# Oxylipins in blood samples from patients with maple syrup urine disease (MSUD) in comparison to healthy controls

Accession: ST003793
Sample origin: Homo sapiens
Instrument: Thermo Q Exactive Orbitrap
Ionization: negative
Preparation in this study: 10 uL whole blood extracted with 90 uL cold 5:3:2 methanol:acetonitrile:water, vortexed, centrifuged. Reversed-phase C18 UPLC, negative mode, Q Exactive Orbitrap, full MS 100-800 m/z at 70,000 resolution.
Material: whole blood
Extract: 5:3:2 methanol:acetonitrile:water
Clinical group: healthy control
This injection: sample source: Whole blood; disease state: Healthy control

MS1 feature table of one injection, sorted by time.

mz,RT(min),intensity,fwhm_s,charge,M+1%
245.139,2.46,7.8e5,11,-,-
236.096,2.46,3.0e5,3,-,-
624.339,2.46,1.8e5,2,-,-
506.253,2.46,1.6e5,3,-,-
195.102,2.46,3.1e5,6,-,-
381.192,2.46,2.9e5,53,-,-
483.238,2.46,9.8e4,6,-,-
273.135,2.47,7.3e5,3,1,13
341.115,2.47,3.1e5,2,-,-
227.090,2.47,3.0e5,2,-,-
269.140,2.47,1.6e5,22,-,-
363.182,2.47,1.2e5,46,-,-
341.125,2.47,8.9e4,1,-,-
327.100,2.48,7.4e5,2,1,15
524.205,2.48,3.5e5,4,1,27
181.134,2.48,3.1e5,2,-,-
213.124,2.48,3.1e5,2,-,-
187.133,2.48,1.9e5,3,-,-
389.071,2.48,1.7e5,2,-,-
317.071,2.48,1.3e5,2,-,-
467.229,2.48,1.1e5,26,-,-
295.089,2.48,1.1e5,1,-,-
428.206,2.48,5.0e5,2,-,-
215.129,2.48,4.4e5,5,-,-
596.322,2.48,1.8e5,18,-,-
688.313,2.48,1.5e5,41,-,-
179.107,2.49,3.2e5,4,-,-
151.112,2.49,2.0e5,7,-,-
316.159,2.49,1.6e5,9,-,-
267.160,2.49,9.5e4,3,-,-
149.060,2.49,9.4e4,2,-,-
165.055,2.49,2.8e5,2,-,-
345.148,2.49,1.1e5,2,-,-
251.129,2.50,1.2e5,6,-,-
139.112,2.50,2.5e5,3,-,-
408.141,2.50,1.2e5,1,-,-
446.137,2.51,2.8e5,3,-,-
556.234,2.51,2.3e5,7,1,29
522.248,2.51,2.0e5,5,1,34
250.072,2.51,1.4e5,2,-,-
